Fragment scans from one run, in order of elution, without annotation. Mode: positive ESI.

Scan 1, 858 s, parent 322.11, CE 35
117.91:100 277.89:13

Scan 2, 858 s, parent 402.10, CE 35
151.93:7 180.89:10 197.94:100

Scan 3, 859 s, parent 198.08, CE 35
152.00:40 181.01:100

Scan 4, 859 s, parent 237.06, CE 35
166.03:11 169.04:4 175.91:6 176.94:8 186.74:28 191.03:17 191.93:5 193.06:5 194.96:5 201.10:5 204.66:100 207.07:9 208.90:7 218.90:40 228.67:10

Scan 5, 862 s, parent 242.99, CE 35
72.11:10 84.85:8 95.02:37 99.99:23 101.91:10 110.00:23 113.94:22 115.69:16 119.00:31 128.20:7 129.01:37 140.02:18 141.93:11 160.09:64 169.92:18 176.67:16 183.14:20 195.98:49 196.86:45 198.05:13 201.09:35 202.02:57 206.11:12 211.17:21 212.01:13 215.14:42 220.19:42 224.15:25 224.97:100 225.98:64 233.97:28 234.65:29

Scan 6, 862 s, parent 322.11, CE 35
117.96:100 278.01:7 305.18:5

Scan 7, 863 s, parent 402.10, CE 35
152.00:7 180.93:10 197.97:100

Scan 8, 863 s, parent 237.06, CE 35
166.03:15 173.07:4 175.94:4 176.95:13 180.13:5 181.05:5 186.75:35 190.97:14 192.03:7 204.64:100 209.21:7 219.08:24 227.84:9 228.74:7

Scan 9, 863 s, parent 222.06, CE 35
112.91:9 168.98:8 186.77:100 204.09:10 204.79:13

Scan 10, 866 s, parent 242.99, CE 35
101.99:10 120.89:11 130.07:14 140.12:14 143.18:18 144.04:17 150.03:15 161.99:17 168.90:65 187.95:8 195.86:48 196.84:56 197.92:19 201.10:63 210.60:14 212.68:10 214.68:10 215.38:9 223.96:10 224.92:29 226.09:81 233.92:100

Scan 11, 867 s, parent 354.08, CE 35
132.88:15 149.95:100 241.03:4

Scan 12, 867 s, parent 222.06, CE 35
112.85:8 168.97:9 186.74:100 204.05:11 204.86:12

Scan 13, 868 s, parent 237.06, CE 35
165.92:13 179.97:4 186.63:24 190.96:14 191.95:6 195.12:4 204.72:100 207.03:6 208.95:4 219.05:16

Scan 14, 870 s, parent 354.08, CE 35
132.96:14 149.91:100

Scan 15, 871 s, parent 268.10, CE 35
135.89:100

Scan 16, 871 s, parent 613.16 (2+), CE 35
355.05:76 409.13:5 466.02:6 484.16:100 538.16:5 595.14:21

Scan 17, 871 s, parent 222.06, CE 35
112.90:9 168.96:10 186.82:100 204.01:12 204.82:13

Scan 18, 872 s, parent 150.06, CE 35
103.96:32 132.86:100

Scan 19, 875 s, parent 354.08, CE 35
132.88:15 149.94:100

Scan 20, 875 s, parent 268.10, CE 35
135.89:100

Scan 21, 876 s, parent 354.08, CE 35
132.84:19 133.88:10 149.87:100 150.89:95 179.05:4 186.75:6 187.99:6 206.07:13 208.89:13 210.97:10 222.18:9 252.70:10 263.16:4 267.08:15 285.01:7 293.08:13 298.17:11 309.01:14 311.19:7 313.21:33 314.05:17 317.01:4 326.92:17 331.16:15 337.16:37 338.13:9 345.93:13 347.17:9

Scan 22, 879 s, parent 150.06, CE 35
103.87:33 132.87:100

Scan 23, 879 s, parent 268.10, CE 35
135.91:100

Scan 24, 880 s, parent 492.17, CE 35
150.01:100 227.01:7 250.03:5 304.02:7 312.25:4 316.03:51 341.11:7 345.11:9 346.08:8 358.08:15 359.28:13 362.93:7 371.49:5 375.13:10 393.96:13 395.23:9 448.13:4 462.11:5 474.08:42 475.07:13 482.90:13 483.61:7

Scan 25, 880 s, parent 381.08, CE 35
128.99:26 134.26:7 146.94:10 169.15:7 197.85:15 200.31:18 201.01:62 218.96:83 226.15:8 233.19:8 235.09:17 246.87:9 252.16:17 253.19:16 276.16:33 278.88:18 282.67:15 288.27:8 289.05:7 301.35:10 305.12:7 308.17:22 317.28:8 318.47:10 319.18:12 323.12:11 334.89:15 336.30:17 337.10:25 344.24:7 345.01:10 353.22:10 362.59:60 363.22:100 364.22:12 372.41:18

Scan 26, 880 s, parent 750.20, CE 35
227.72:10 344.11:8 400.08:15 407.95:32 411.86:23 452.04:5 465.64:30 486.01:18 491.82:8 515.25:10 540.37:10 545.71:11 574.67:24 599.82:20 600.66:37 602.15:15 604.02:12 613.23:16 614.44:25 615.90:49 621.31:6 630.18:30 631.29:10 643.03:29 645.09:9 652.31:20 661.17:20 675.54:13 731.22:100 732.27:82 733.38:33

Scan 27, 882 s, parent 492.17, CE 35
149.99:100 207.07:6 210.73:6 225.96:5 253.96:5 260.25:4 288.12:21 299.15:5 307.08:5 310.20:6 316.08:75 319.11:9 320.90:4 345.26:9 345.98:13 346.96:5 358.17:11 360.22:33 361.89:7 363.95:6 372.27:6 386.49:6 393.18:20 394.79:13 402.15:8 403.97:6 409.04:6 418.23:6 430.06:8 445.97:16 447.80:12 455.65:20 472.15:5 473.77:50 474.50:14 475.21:10

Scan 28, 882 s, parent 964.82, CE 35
287.87:31 537.60:12 651.29:100 787.03:16 848.44:44 866.92:44 874.45:13

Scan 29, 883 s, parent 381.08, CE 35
129.04:20 129.84:9 173.87:8 177.01:9 200.07:5 200.94:34 219.09:22 231.08:12 234.91:12 241.79:5 247.19:12 248.88:13 250.22:8 253.13:45 257.42:6 276.24:26 283.01:17 288.40:8 289.01:4 292.23:7 294.29:6 304.75:4 308.23:9 319.06:7 321.00:5 327.57:8 335.12:6 337.03:13 345.00:7 348.93:4 362.99:100 364.38:5 372.70:33

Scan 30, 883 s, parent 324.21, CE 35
268.15:100

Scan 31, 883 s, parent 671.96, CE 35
248.91:18 250.26:16 327.08:35 343.12:21 418.18:27 427.26:29 433.24:22 434.99:23 460.30:68 462.91:7 467.06:63 468.27:27 509.18:76 522.64:73 525.40:42 538.28:90 539.19:10 541.91:29 543.05:29 553.33:65 569.34:24 573.98:75 579.76:46 581.95:65 591.16:26 592.30:35 596.07:40 610.31:11 611.42:49 615.19:32 635.92:39 636.64:35 642.04:100 648.73:79 655.20:45

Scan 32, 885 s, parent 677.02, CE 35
305.11:4 362.12:5 363.03:4 432.64:11 435.30:8 438.00:4 473.38:14 480.33:4 484.87:5 507.32:12 512.74:6 515.89:6 522.35:5 528.19:7 544.60:9 569.26:8 579.18:19 586.77:10 627.65:30 632.94:17 658.18:17 659.30:100 660.08:9

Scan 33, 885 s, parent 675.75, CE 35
432.19:8 457.00:8 457.74:6 471.16:8 477.24:4 529.42:8 541.02:6 543.50:4 572.72:5 577.00:7 618.38:5 651.87:10 657.12:37 658.27:100 659.50:22

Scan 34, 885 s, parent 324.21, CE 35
268.13:100

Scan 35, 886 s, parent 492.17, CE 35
149.95:100 155.97:10 202.92:13 241.09:8 241.92:12 244.11:16 257.12:5 312.01:5 316.10:66 318.97:5 319.78:6 320.90:6 329.48:9 331.21:4 343.15:8 345.37:14 346.31:9 357.26:11 358.16:11 359.07:10 360.25:9 363.11:46 371.98:6 374.99:12 381.05:7 393.31:26 401.01:12 425.21:13 429.91:6 431.70:17 446.21:9 447.10:20 456.20:18 474.15:85 475.06:11 492.25:5

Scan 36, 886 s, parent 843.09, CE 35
500.88:36 522.48:17 583.29:46 588.89:56 638.97:15 669.14:25 691.96:15 694.11:21 709.88:23 744.20:31 744.99:23 769.23:59 779.29:100 793.70:29 798.28:31 810.24:15

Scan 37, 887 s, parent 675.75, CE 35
254.24:5 432.84:4 457.38:9 472.16:4 483.17:12 529.06:5 537.28:5 541.04:5 543.63:7 658.11:100 659.42:25

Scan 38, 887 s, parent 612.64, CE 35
355.13:93 409.22:5 466.11:11 484.13:100 568.43:6 569.26:4 594.15:5 595.13:40

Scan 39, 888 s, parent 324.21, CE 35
268.12:100

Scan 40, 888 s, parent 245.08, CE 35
112.85:100 114.96:5 141.00:5 157.01:14 158.03:14 175.11:11 198.92:5 214.16:5 226.96:23 228.10:15 235.77:4

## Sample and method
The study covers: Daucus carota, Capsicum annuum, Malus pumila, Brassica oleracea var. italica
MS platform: LTQ-FT (Thermo Fisher Scientific)
Run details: tissue: shoot; isolate: KDRI2022_SE62_KP013; organism: Spinacia oleracea
Study: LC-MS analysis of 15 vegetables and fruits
